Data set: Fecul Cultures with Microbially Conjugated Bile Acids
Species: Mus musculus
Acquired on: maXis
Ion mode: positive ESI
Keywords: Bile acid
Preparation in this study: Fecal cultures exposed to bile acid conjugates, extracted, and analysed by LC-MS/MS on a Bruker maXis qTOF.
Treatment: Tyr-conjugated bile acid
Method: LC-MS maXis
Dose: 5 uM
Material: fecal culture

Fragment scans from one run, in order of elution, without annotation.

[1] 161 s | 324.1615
<pre>
[86.096, 24]
[87.078, 23]
[88.034, 25]
[110.068, 40]
[112.083, 78]
[113.069, 27]
[116.067, 39]
[120.079, 88]
[129.100, 26]
[130.051, 35]
[153.101, 24]
[164.087, 28]
[176.089, 27]
[183.121, 118]
[183.146, 88]
[184.119, 31]
[195.075, 68]
[199.069, 25]
[200.148, 96]
[209.100, 44]
[213.083, 148]
[213.126, 111]
[227.112, 50]
[228.133, 28]
[229.150, 45]
[230.152, 34]
[244.142, 33]
[245.143, 36]
[254.125, 24]
[255.108, 66]
[256.101, 28]
[269.159, 35]
[271.149, 53]
[272.133, 1000]
[273.137, 91]
[277.140, 25]
</pre>

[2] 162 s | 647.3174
<pre>
[97.025, 76]
[132.100, 100]
[151.053, 60]
[155.083, 59]
[175.116, 63]
[195.108, 58]
[203.098, 102]
[208.092, 76]
[213.084, 86]
[217.108, 60]
[222.150, 61]
[229.149, 241]
[239.001, 75]
[241.117, 67]
[244.136, 145]
[245.152, 59]
[247.111, 59]
[258.109, 64]
[260.119, 118]
[261.216, 63]
[263.082, 71]
[265.166, 61]
[272.130, 259]
[283.135, 60]
[310.153, 94]
[315.115, 61]
[329.188, 64]
[331.167, 61]
[356.200, 59]
[360.165, 58]
[454.195, 62]
[566.294, 201]
[583.320, 935]
[584.314, 348]
[645.791, 74]
[647.316, 1000]
</pre>

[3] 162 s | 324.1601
<pre>
[86.093, 20]
[110.068, 28]
[112.087, 115]
[120.079, 90]
[125.071, 22]
[139.084, 21]
[140.085, 23]
[141.099, 24]
[153.102, 21]
[174.130, 24]
[175.115, 22]
[181.062, 34]
[182.049, 24]
[182.065, 21]
[183.124, 94]
[183.151, 34]
[195.072, 22]
[200.149, 175]
[212.106, 23]
[213.085, 78]
[213.122, 37]
[227.117, 31]
[229.155, 73]
[234.089, 28]
[244.143, 64]
[245.144, 24]
[254.125, 51]
[255.105, 48]
[268.125, 28]
[269.161, 31]
[271.148, 43]
[272.133, 1000]
[273.135, 110]
[274.139, 20]
[310.146, 24]
[312.192, 32]
</pre>

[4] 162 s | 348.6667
<pre>
[84.082, 62]
[110.070, 1000]
[110.093, 52]
[115.088, 48]
[130.048, 131]
[136.075, 293]
[138.065, 48]
[147.076, 195]
[155.089, 79]
[157.099, 43]
[164.078, 57]
[166.059, 52]
[178.132, 126]
[179.132, 46]
[181.109, 153]
[190.059, 83]
[207.083, 153]
[208.074, 41]
[223.151, 109]
[225.092, 39]
[227.099, 191]
[234.124, 66]
[235.083, 102]
[236.085, 76]
[244.128, 124]
[245.130, 61]
[246.105, 42]
[253.092, 704]
[292.099, 73]
[292.145, 39]
[295.096, 76]
[304.105, 56]
[322.107, 141]
[323.094, 53]
[340.124, 669]
[341.123, 54]
</pre>

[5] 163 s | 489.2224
<pre>
[86.057, 48]
[101.070, 73]
[102.052, 53]
[131.113, 41]
[140.069, 101]
[143.114, 77]
[147.114, 53]
[148.056, 45]
[159.071, 50]
[168.065, 56]
[169.062, 53]
[171.076, 155]
[175.087, 55]
[182.041, 78]
[185.088, 91]
[189.085, 79]
[203.100, 572]
[205.079, 144]
[217.081, 85]
[225.121, 52]
[229.153, 142]
[231.094, 207]
[242.146, 73]
[244.131, 52]
[245.072, 208]
[262.137, 113]
[318.126, 1000]
[319.129, 173]
[320.139, 41]
[346.125, 99]
[358.158, 91]
[372.185, 50]
[373.169, 102]
[374.120, 45]
[390.197, 134]
[487.202, 45]
</pre>

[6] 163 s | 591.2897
<pre>
[110.069, 223]
[147.074, 98]
[148.060, 122]
[152.056, 76]
[171.105, 112]
[173.125, 79]
[185.086, 245]
[187.106, 184]
[188.108, 67]
[197.129, 68]
[199.112, 68]
[201.119, 67]
[223.152, 125]
[226.114, 82]
[227.098, 94]
[235.098, 112]
[242.107, 94]
[244.090, 94]
[251.151, 192]
[252.159, 73]
[268.089, 91]
[283.157, 65]
[284.119, 83]
[332.145, 1000]
[333.145, 213]
[334.149, 65]
[353.142, 103]
[372.172, 79]
[379.206, 103]
[410.167, 64]
[425.220, 71]
[470.187, 66]
[512.290, 67]
[564.249, 73]
[589.295, 79]
[591.287, 320]
</pre>

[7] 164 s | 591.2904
<pre>
[102.054, 31]
[110.070, 118]
[116.068, 45]
[148.056, 39]
[159.075, 30]
[185.090, 255]
[187.100, 26]
[189.088, 25]
[199.106, 26]
[201.121, 48]
[223.154, 254]
[227.102, 48]
[235.092, 202]
[242.113, 78]
[251.150, 272]
[259.085, 27]
[284.128, 31]
[285.123, 35]
[314.130, 72]
[332.143, 1000]
[333.150, 156]
[343.157, 31]
[361.188, 37]
[376.181, 26]
[379.206, 43]
[414.222, 31]
[424.717, 62]
[428.178, 26]
[431.202, 36]
[483.214, 29]
[511.272, 25]
[518.248, 97]
[555.283, 47]
[573.303, 26]
[583.280, 56]
[591.293, 287]
</pre>

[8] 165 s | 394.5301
<pre>
[84.042, 256]
[102.052, 212]
[110.069, 942]
[111.072, 50]
[129.100, 140]
[130.048, 495]
[139.083, 57]
[148.058, 421]
[157.095, 79]
[167.080, 68]
[171.073, 49]
[178.131, 178]
[183.146, 50]
[185.092, 75]
[187.106, 131]
[189.083, 64]
[195.108, 52]
[199.070, 93]
[206.125, 61]
[217.078, 119]
[223.152, 1000]
[224.155, 123]
[227.065, 127]
[235.091, 98]
[239.144, 82]
[240.129, 143]
[242.145, 64]
[245.070, 48]
[251.146, 516]
[252.146, 65]
[257.157, 58]
[314.127, 52]
[361.196, 367]
[362.193, 83]
[376.184, 88]
[379.204, 173]
</pre>

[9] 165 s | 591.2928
<pre>
[110.069, 83]
[116.069, 57]
[138.064, 43]
[148.057, 47]
[157.097, 53]
[173.128, 31]
[185.090, 223]
[186.089, 23]
[218.115, 23]
[223.153, 178]
[224.151, 24]
[235.092, 121]
[236.094, 31]
[237.095, 26]
[245.072, 22]
[251.150, 151]
[296.122, 29]
[314.131, 70]
[315.141, 29]
[332.143, 1000]
[333.146, 208]
[344.134, 21]
[361.196, 63]
[379.208, 64]
[424.705, 21]
[472.247, 21]
[474.251, 20]
[501.220, 24]
[582.290, 22]
[583.278, 28]
[591.293, 209]
</pre>

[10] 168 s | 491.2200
<pre>
[102.053, 47]
[104.052, 56]
[127.084, 352]
[129.100, 423]
[171.074, 133]
[175.086, 689]
[176.036, 41]
[176.087, 53]
[182.043, 351]
[183.146, 62]
[199.064, 76]
[201.117, 41]
[203.083, 296]
[213.086, 56]
[215.135, 48]
[221.058, 48]
[227.064, 50]
[229.151, 1000]
[230.150, 160]
[240.130, 39]
[242.184, 58]
[244.133, 41]
[245.070, 97]
[246.037, 77]
[261.087, 79]
[263.065, 130]
[264.066, 43]
[276.099, 168]
[277.083, 162]
[278.101, 48]
[279.091, 42]
[294.111, 83]
[332.118, 51]
[422.204, 188]
[427.217, 52]
[447.149, 51]
</pre>

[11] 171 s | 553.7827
<pre>
[102.057, 202]
[116.068, 125]
[127.083, 243]
[129.100, 1000]
[147.072, 110]
[150.052, 86]
[155.080, 216]
[157.095, 738]
[165.102, 81]
[169.059, 121]
[175.089, 186]
[175.118, 92]
[187.071, 226]
[203.092, 120]
[211.105, 117]
[213.111, 110]
[214.119, 93]
[244.126, 275]
[244.165, 102]
[267.114, 144]
[268.124, 109]
[284.127, 89]
[286.135, 141]
[315.156, 95]
[329.185, 149]
[343.152, 111]
[382.209, 78]
[382.701, 151]
[400.224, 107]
[412.213, 102]
[476.236, 94]
[478.201, 79]
[497.284, 134]
[498.286, 104]
[551.263, 110]
[552.215, 96]
</pre>

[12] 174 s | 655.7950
<pre>
[102.057, 33]
[127.085, 64]
[145.059, 32]
[148.058, 70]
[175.089, 160]
[203.082, 161]
[215.139, 32]
[219.095, 34]
[229.154, 1000]
[230.120, 37]
[230.160, 84]
[231.177, 37]
[242.141, 30]
[245.093, 28]
[245.117, 32]
[256.090, 48]
[268.125, 33]
[346.181, 29]
[348.125, 30]
[357.173, 51]
[373.166, 27]
[378.202, 56]
[383.221, 32]
[413.138, 28]
[447.154, 34]
[477.167, 30]
[485.228, 39]
[541.719, 33]
[546.734, 42]
[560.232, 57]
[561.236, 35]
[599.745, 31]
[605.197, 34]
[623.789, 31]
[647.291, 35]
[655.800, 43]
</pre>

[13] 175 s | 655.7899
<pre>
[127.050, 50]
[127.088, 44]
[145.060, 40]
[148.058, 58]
[156.070, 29]
[175.086, 118]
[186.129, 32]
[203.083, 183]
[218.111, 31]
[219.097, 75]
[229.151, 1000]
[230.158, 70]
[241.152, 31]
[256.088, 90]
[263.142, 29]
[299.160, 34]
[300.144, 47]
[314.090, 35]
[332.122, 67]
[341.998, 29]
[357.177, 78]
[358.169, 51]
[359.147, 32]
[444.244, 42]
[447.149, 88]
[485.238, 60]
[486.240, 52]
[501.207, 35]
[533.216, 31]
[534.237, 37]
[560.227, 38]
[566.283, 35]
[578.271, 33]
[580.629, 30]
[653.328, 35]
[655.787, 78]
</pre>

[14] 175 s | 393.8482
<pre>
[86.096, 146]
[101.068, 103]
[102.056, 126]
[110.069, 592]
[116.072, 83]
[120.078, 185]
[129.101, 315]
[130.065, 356]
[131.114, 200]
[132.079, 170]
[136.076, 178]
[149.023, 169]
[155.091, 198]
[156.073, 1000]
[159.090, 700]
[160.097, 83]
[170.057, 89]
[187.084, 152]
[199.074, 92]
[208.105, 167]
[221.100, 233]
[235.120, 250]
[245.116, 198]
[246.115, 118]
[249.100, 84]
[253.125, 366]
[266.123, 129]
[269.108, 91]
[271.023, 93]
[285.097, 152]
[294.114, 104]
[331.147, 102]
[363.179, 136]
[364.158, 205]
[367.134, 117]
[391.165, 105]
</pre>

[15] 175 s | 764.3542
<pre>
[86.091, 50]
[187.103, 46]
[198.039, 39]
[212.111, 56]
[219.068, 40]
[260.122, 1000]
[261.125, 116]
[262.137, 92]
[286.140, 39]
[299.140, 39]
[300.118, 40]
[301.143, 44]
[320.084, 43]
[400.191, 57]
[403.146, 43]
[426.159, 56]
[444.190, 72]
[447.222, 40]
[476.244, 44]
[483.222, 40]
[488.286, 65]
[541.265, 52]
[541.564, 69]
[587.285, 52]
[671.167, 51]
[673.851, 40]
[692.835, 121]
[729.304, 41]
[762.330, 55]
[764.358, 495]
</pre>

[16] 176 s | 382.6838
<pre>
[84.078, 35]
[102.054, 92]
[110.073, 67]
[120.074, 39]
[129.101, 40]
[130.087, 51]
[130.098, 47]
[147.109, 209]
[167.079, 167]
[175.117, 47]
[178.046, 87]
[181.097, 43]
[185.092, 179]
[185.162, 38]
[195.074, 297]
[196.059, 250]
[207.122, 35]
[213.086, 76]
[214.092, 41]
[215.135, 127]
[217.131, 166]
[226.154, 52]
[227.130, 48]
[235.122, 35]
[244.163, 1000]
[245.132, 104]
[245.166, 179]
[246.125, 45]
[255.128, 42]
[258.142, 35]
[259.073, 71]
[264.130, 54]
[266.130, 37]
[277.078, 77]
[338.169, 33]
[342.184, 45]
</pre>

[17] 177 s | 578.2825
<pre>
[120.006, 95]
[120.043, 78]
[127.085, 109]
[129.103, 88]
[136.073, 79]
[141.065, 96]
[151.062, 107]
[167.077, 110]
[175.105, 80]
[181.094, 97]
[185.090, 308]
[188.071, 74]
[195.077, 149]
[203.105, 284]
[217.097, 93]
[229.106, 74]
[229.155, 1000]
[230.159, 95]
[240.167, 76]
[241.083, 120]
[244.131, 80]
[245.091, 109]
[249.092, 120]
[259.086, 142]
[263.144, 128]
[267.133, 263]
[268.130, 160]
[286.145, 103]
[300.109, 94]
[313.168, 81]
[318.131, 74]
[332.117, 112]
[341.149, 74]
[350.129, 134]
[376.185, 99]
[514.297, 95]
</pre>

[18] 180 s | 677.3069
<pre>
[136.075, 139]
[156.076, 81]
[166.056, 58]
[182.079, 197]
[184.060, 67]
[201.121, 155]
[213.156, 58]
[229.115, 74]
[230.111, 60]
[234.126, 110]
[241.080, 58]
[244.090, 87]
[244.129, 1000]
[245.122, 66]
[247.122, 60]
[261.118, 74]
[262.126, 142]
[293.115, 111]
[294.111, 104]
[311.125, 81]
[316.150, 106]
[344.145, 90]
[361.196, 64]
[403.235, 84]
[431.211, 112]
[433.196, 59]
[463.193, 72]
[502.282, 112]
[504.244, 290]
[523.248, 62]
[529.292, 65]
[530.283, 197]
[531.274, 112]
[674.360, 237]
[675.351, 106]
[677.309, 210]
</pre>

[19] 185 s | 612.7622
<pre>
[84.048, 56]
[86.098, 77]
[129.103, 114]
[130.048, 63]
[133.059, 173]
[189.084, 88]
[191.086, 112]
[201.122, 94]
[215.135, 67]
[217.079, 73]
[217.114, 197]
[229.071, 57]
[244.091, 381]
[245.078, 103]
[272.159, 216]
[278.122, 76]
[279.098, 65]
[284.125, 60]
[285.153, 65]
[315.135, 193]
[316.114, 97]
[330.187, 73]
[337.101, 79]
[367.202, 133]
[369.198, 59]
[371.197, 58]
[384.200, 64]
[406.211, 222]
[442.227, 1000]
[443.230, 250]
[444.236, 106]
[463.154, 116]
[505.199, 82]
[533.733, 73]
[553.180, 58]
[593.195, 61]
</pre>

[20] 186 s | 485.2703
<pre>
[84.042, 163]
[84.076, 141]
[86.093, 77]
[102.052, 144]
[127.083, 78]
[128.089, 98]
[129.098, 351]
[130.047, 182]
[136.073, 81]
[147.071, 95]
[148.058, 509]
[171.112, 115]
[175.089, 99]
[183.112, 76]
[199.072, 98]
[199.099, 79]
[201.117, 107]
[203.082, 81]
[215.136, 106]
[217.077, 167]
[217.115, 1000]
[228.135, 89]
[235.090, 188]
[240.134, 344]
[244.124, 80]
[245.072, 100]
[245.137, 88]
[256.162, 82]
[272.131, 378]
[318.166, 128]
[321.189, 119]
[331.160, 111]
[357.208, 117]
[436.212, 78]
[442.243, 111]
[444.238, 89]
</pre>

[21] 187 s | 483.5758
<pre>
[84.041, 253]
[86.093, 171]
[102.052, 360]
[126.093, 95]
[127.086, 95]
[129.101, 1000]
[130.048, 729]
[148.058, 758]
[170.044, 116]
[175.086, 163]
[175.116, 92]
[188.072, 92]
[189.083, 95]
[199.070, 127]
[199.103, 116]
[201.121, 410]
[217.078, 242]
[217.115, 727]
[222.123, 121]
[225.119, 87]
[235.090, 370]
[240.132, 586]
[241.136, 100]
[242.184, 87]
[244.130, 135]
[245.072, 148]
[256.164, 86]
[258.136, 130]
[272.131, 199]
[273.132, 98]
[313.152, 156]
[339.197, 189]
[357.208, 135]
[442.234, 133]
[454.231, 97]
[472.244, 84]
</pre>

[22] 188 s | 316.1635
<pre>
[87.104, 34]
[110.069, 50]
[112.087, 65]
[115.090, 43]
[119.011, 32]
[130.067, 37]
[141.099, 105]
[143.119, 37]
[152.074, 66]
[157.108, 70]
[166.086, 36]
[169.130, 38]
[183.088, 38]
[183.121, 216]
[183.147, 56]
[195.073, 64]
[200.148, 173]
[201.147, 108]
[202.155, 35]
[212.110, 42]
[213.085, 149]
[224.180, 33]
[226.155, 35]
[227.113, 107]
[230.151, 35]
[244.140, 69]
[245.071, 38]
[255.110, 192]
[257.076, 34]
[272.133, 1000]
[273.134, 106]
[274.128, 47]
[281.187, 40]
[283.022, 35]
[285.071, 35]
[292.155, 51]
</pre>

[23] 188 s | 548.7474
<pre>
[101.071, 63]
[130.047, 80]
[132.104, 68]
[136.062, 67]
[183.147, 111]
[198.122, 68]
[201.121, 96]
[213.091, 84]
[214.085, 60]
[215.134, 72]
[217.080, 135]
[227.101, 79]
[228.127, 64]
[229.115, 92]
[229.153, 1000]
[230.155, 188]
[231.117, 71]
[233.131, 69]
[241.076, 102]
[242.150, 60]
[243.114, 97]
[244.129, 71]
[258.114, 104]
[261.127, 79]
[262.129, 57]
[339.203, 100]
[351.126, 76]
[354.138, 64]
[369.134, 107]
[370.135, 85]
[386.168, 97]
[465.179, 120]
[466.154, 76]
[483.185, 132]
[500.209, 142]
[501.199, 79]
</pre>

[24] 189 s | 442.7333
<pre>
[84.041, 87]
[110.069, 218]
[116.069, 66]
[120.077, 172]
[129.099, 245]
[131.113, 52]
[147.072, 64]
[166.058, 67]
[166.080, 93]
[181.057, 122]
[183.147, 51]
[187.103, 65]
[199.069, 70]
[199.176, 51]
[217.129, 81]
[223.153, 78]
[226.084, 116]
[226.121, 52]
[227.100, 150]
[229.110, 67]
[244.130, 79]
[245.081, 77]
[251.151, 63]
[252.152, 75]
[263.135, 1000]
[264.137, 210]
[279.136, 95]
[325.188, 63]
[337.145, 62]
[339.198, 53]
[354.176, 125]
[355.167, 71]
[364.178, 65]
[378.699, 75]
[434.229, 95]
[440.252, 67]
</pre>

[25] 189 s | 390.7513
<pre>
[84.077, 98]
[129.098, 68]
[130.048, 69]
[136.072, 78]
[147.075, 433]
[149.018, 61]
[156.075, 47]
[169.131, 101]
[180.076, 38]
[181.099, 167]
[181.134, 186]
[182.137, 47]
[183.145, 94]
[197.166, 189]
[201.124, 67]
[209.092, 86]
[210.156, 77]
[211.140, 99]
[213.157, 51]
[227.104, 130]
[244.128, 1000]
[245.129, 132]
[251.105, 46]
[260.111, 61]
[263.137, 57]
[280.190, 38]
[282.216, 41]
[294.230, 39]
[306.217, 46]
[312.174, 40]
[313.261, 44]
[323.245, 131]
[324.241, 43]
[325.237, 43]
[341.252, 163]
[342.254, 44]
</pre>

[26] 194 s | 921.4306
<pre>
[136.074, 103]
[204.083, 116]
[233.146, 68]
[243.111, 63]
[288.165, 67]
[293.125, 66]
[315.121, 61]
[331.157, 1000]
[332.163, 196]
[350.131, 80]
[355.140, 60]
[357.178, 186]
[410.060, 77]
[411.181, 146]
[412.189, 72]
[417.211, 61]
[426.230, 71]
[428.210, 157]
[429.223, 63]
[450.191, 76]
[478.195, 125]
[494.219, 168]
[495.221, 178]
[496.274, 68]
[546.248, 71]
[563.274, 84]
[565.263, 98]
[574.266, 88]
[591.274, 484]
[592.276, 108]
[674.322, 73]
[688.349, 62]
[901.382, 89]
[903.419, 88]
[919.462, 66]
[921.441, 395]
</pre>

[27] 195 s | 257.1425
<pre>
[82.050, 49]
[83.059, 80]
[86.094, 180]
[95.049, 42]
[103.053, 93]
[110.070, 1000]
[111.053, 41]
[111.077, 62]
[117.069, 53]
[118.066, 49]
[120.080, 355]
[122.073, 93]
[137.065, 69]
[141.997, 49]
[149.067, 74]
[156.069, 55]
[161.012, 44]
[161.093, 46]
[167.062, 56]
[168.076, 49]
[178.134, 116]
[188.148, 52]
[207.114, 78]
[217.012, 49]
[217.132, 53]
[218.139, 41]
[224.096, 56]
[235.123, 126]
[239.140, 47]
[253.128, 48]
</pre>

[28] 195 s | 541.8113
<pre>
[113.050, 27]
[120.078, 42]
[129.100, 100]
[130.046, 29]
[136.074, 30]
[143.119, 39]
[147.073, 134]
[148.077, 43]
[156.081, 26]
[157.130, 26]
[183.111, 29]
[199.071, 38]
[199.107, 54]
[201.117, 43]
[215.140, 25]
[216.091, 37]
[216.125, 27]
[222.137, 26]
[227.102, 74]
[228.139, 42]
[229.117, 40]
[241.079, 31]
[244.127, 1000]
[245.130, 62]
[246.142, 64]
[268.134, 30]
[275.066, 28]
[279.086, 49]
[286.127, 26]
[314.131, 47]
[427.239, 40]
[440.256, 39]
[511.333, 30]
[523.699, 32]
[530.282, 39]
[539.315, 26]
</pre>

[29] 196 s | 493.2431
<pre>
[102.057, 83]
[116.072, 150]
[120.083, 117]
[129.102, 183]
[157.088, 97]
[158.074, 103]
[171.076, 312]
[181.063, 141]
[189.082, 130]
[195.113, 102]
[199.068, 106]
[201.128, 122]
[203.116, 167]
[213.117, 147]
[213.165, 128]
[215.140, 103]
[217.079, 150]
[219.131, 260]
[226.077, 82]
[227.099, 329]
[228.128, 107]
[228.171, 132]
[240.096, 94]
[241.076, 93]
[244.124, 120]
[245.076, 121]
[263.136, 1000]
[264.138, 315]
[279.132, 136]
[295.163, 95]
[296.155, 148]
[315.163, 121]
[319.139, 121]
[324.159, 213]
[374.179, 89]
[438.232, 92]
</pre>

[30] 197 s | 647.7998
<pre>
[104.050, 22]
[183.148, 27]
[197.129, 23]
[229.153, 1000]
[230.156, 175]
[244.128, 115]
[256.090, 30]
[310.210, 23]
[360.185, 26]
[381.276, 20]
[440.247, 70]
[647.801, 22]
</pre>

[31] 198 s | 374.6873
<pre>
[85.045, 82]
[86.096, 45]
[90.080, 38]
[104.049, 58]
[110.069, 112]
[122.063, 52]
[129.100, 215]
[130.086, 165]
[136.071, 69]
[140.068, 117]
[147.113, 383]
[153.068, 42]
[167.081, 465]
[173.125, 42]
[183.141, 63]
[185.091, 595]
[186.091, 66]
[187.064, 53]
[188.074, 51]
[196.138, 41]
[210.146, 57]
[213.120, 72]
[214.155, 40]
[215.135, 51]
[217.131, 319]
[218.138, 74]
[219.132, 38]
[226.156, 148]
[227.137, 50]
[233.094, 208]
[235.120, 50]
[244.165, 1000]
[245.126, 190]
[245.169, 95]
[323.161, 38]
[350.183, 46]
</pre>

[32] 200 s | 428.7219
<pre>
[84.042, 78]
[102.051, 66]
[116.069, 183]
[120.078, 248]
[127.082, 59]
[129.099, 54]
[130.048, 52]
[136.073, 437]
[141.102, 152]
[142.099, 30]
[148.058, 336]
[149.062, 33]
[155.077, 152]
[169.093, 78]
[185.166, 63]
[186.120, 525]
[187.123, 113]
[197.124, 47]
[201.127, 31]
[214.117, 81]
[215.137, 67]
[216.136, 61]
[243.133, 86]
[244.129, 38]
[247.128, 73]
[256.127, 118]
[279.131, 42]
[283.142, 234]
[284.122, 1000]
[285.125, 189]
[300.150, 42]
[338.157, 31]
[369.209, 218]
[397.204, 354]
[398.202, 54]
[399.214, 41]
</pre>

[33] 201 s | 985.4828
<pre>
[214.118, 34]
[244.123, 42]
[296.123, 70]
[318.127, 40]
[324.150, 110]
[325.159, 53]
[355.152, 34]
[393.192, 42]
[437.237, 69]
[441.209, 31]
[522.211, 142]
[523.202, 40]
[540.229, 119]
[552.292, 55]
[590.242, 30]
[635.293, 87]
[653.309, 258]
[654.308, 76]
[672.356, 34]
[672.386, 39]
[673.352, 53]
[722.371, 32]
[751.403, 44]
[752.389, 32]
[753.387, 37]
[760.324, 33]
[767.335, 38]
[769.408, 405]
[770.407, 349]
[771.391, 53]
[852.382, 41]
[868.377, 44]
[950.478, 33]
[967.492, 63]
[969.458, 93]
[985.478, 1000]
</pre>

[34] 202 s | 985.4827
<pre>
[129.065, 50]
[147.072, 48]
[152.053, 51]
[187.076, 61]
[200.070, 49]
[204.086, 50]
[222.092, 60]
[260.110, 60]
[314.132, 58]
[324.148, 60]
[329.182, 50]
[409.247, 72]
[411.182, 57]
[437.229, 49]
[438.242, 62]
[446.270, 60]
[522.221, 97]
[540.217, 60]
[551.285, 114]
[553.281, 80]
[635.293, 79]
[636.303, 51]
[653.317, 240]
[654.297, 101]
[672.344, 66]
[754.309, 60]
[767.359, 94]
[769.405, 576]
[770.399, 219]
[771.406, 101]
[841.386, 63]
[850.335, 59]
[950.436, 125]
[951.462, 48]
[967.447, 49]
[985.475, 1000]
</pre>

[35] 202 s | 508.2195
<pre>
[106.048, 187]
[120.079, 1000]
[121.079, 97]
[129.100, 223]
[130.085, 104]
[136.073, 208]
[144.079, 83]
[147.079, 93]
[159.074, 116]
[173.089, 139]
[173.124, 90]
[181.095, 149]
[185.165, 170]
[197.123, 93]
[199.114, 89]
[199.146, 109]
[201.124, 123]
[213.121, 514]
[214.129, 99]
[229.124, 114]
[229.159, 92]
[240.135, 116]
[245.125, 102]
[248.151, 96]
[253.118, 215]
[264.127, 193]
[275.111, 89]
[281.101, 83]
[288.111, 93]
[295.132, 85]
[341.207, 114]
[373.168, 98]
[380.146, 119]
[419.186, 144]
[424.209, 84]
[469.237, 129]
</pre>

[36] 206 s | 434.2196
<pre>
[86.095, 41]
[110.069, 435]
[111.070, 61]
[116.068, 92]
[120.079, 59]
[129.098, 189]
[136.077, 88]
[151.081, 42]
[166.057, 115]
[176.115, 49]
[178.003, 39]
[181.056, 85]
[182.073, 39]
[199.107, 39]
[200.112, 39]
[214.089, 44]
[217.131, 93]
[221.128, 40]
[226.114, 178]
[235.115, 57]
[236.116, 49]
[251.151, 44]
[256.142, 40]
[263.139, 1000]
[264.135, 123]
[266.136, 47]
[271.110, 53]
[337.147, 107]
[348.197, 38]
[351.240, 50]
[355.160, 51]
[356.165, 55]
[379.253, 45]
[382.176, 41]
[400.194, 48]
[434.219, 108]
</pre>

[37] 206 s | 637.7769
<pre>
[85.025, 68]
[103.055, 69]
[112.074, 76]
[115.089, 83]
[120.063, 105]
[120.079, 542]
[129.061, 67]
[136.071, 73]
[147.071, 119]
[155.078, 183]
[166.074, 100]
[173.128, 201]
[197.146, 68]
[201.122, 166]
[215.134, 202]
[220.129, 74]
[227.097, 72]
[229.146, 70]
[242.165, 69]
[243.133, 105]
[244.127, 1000]
[245.112, 68]
[245.131, 108]
[249.126, 117]
[257.116, 71]
[261.137, 136]
[267.132, 227]
[268.141, 68]
[272.159, 102]
[286.142, 76]
[316.188, 76]
[356.168, 110]
[374.101, 92]
[395.224, 113]
[401.241, 71]
[562.889, 96]
</pre>

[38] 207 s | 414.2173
<pre>
[86.094, 35]
[110.072, 52]
[116.070, 83]
[120.079, 1000]
[121.080, 69]
[127.084, 40]
[129.101, 436]
[130.104, 52]
[132.102, 35]
[147.073, 34]
[153.099, 38]
[155.081, 80]
[181.062, 86]
[197.125, 40]
[197.161, 33]
[198.121, 102]
[199.071, 51]
[203.064, 76]
[207.112, 72]
[217.076, 60]
[220.095, 32]
[223.151, 32]
[225.122, 49]
[226.116, 143]
[227.113, 31]
[241.080, 35]
[243.128, 43]
[244.127, 142]
[245.073, 52]
[263.139, 115]
[267.147, 212]
[268.149, 48]
[295.141, 74]
[312.168, 33]
[313.150, 98]
[331.161, 160]
</pre>

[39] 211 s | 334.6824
<pre>
[85.037, 52]
[86.094, 94]
[96.078, 53]
[98.023, 53]
[110.070, 101]
[120.077, 70]
[129.062, 56]
[139.087, 57]
[141.100, 282]
[149.060, 144]
[151.064, 52]
[156.103, 277]
[167.078, 270]
[183.108, 55]
[183.147, 108]
[184.105, 222]
[193.130, 68]
[195.071, 147]
[201.122, 1000]
[202.131, 77]
[212.099, 381]
[214.104, 81]
[223.127, 62]
[227.137, 52]
[229.152, 340]
[230.162, 64]
[235.120, 106]
[239.138, 70]
[263.135, 58]
[264.130, 201]
[266.096, 66]
[281.161, 68]
[291.140, 64]
[308.158, 70]
[309.148, 146]
[326.162, 97]
</pre>

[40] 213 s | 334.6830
<pre>
[86.094, 378]
[110.024, 52]
[116.068, 43]
[125.070, 198]
[139.084, 120]
[141.100, 224]
[142.103, 73]
[149.059, 110]
[150.058, 66]
[152.139, 46]
[153.068, 47]
[156.100, 581]
[157.102, 87]
[167.080, 494]
[168.082, 51]
[179.096, 54]
[183.112, 133]
[183.145, 49]
[184.106, 122]
[185.112, 59]
[195.077, 219]
[201.121, 1000]
[202.127, 193]
[212.103, 598]
[213.106, 110]
[221.135, 48]
[229.113, 56]
[229.154, 781]
[239.134, 75]
[263.132, 57]
[264.137, 66]
[267.131, 91]
[285.135, 48]
[309.149, 152]
[325.187, 63]
[326.166, 79]
</pre>
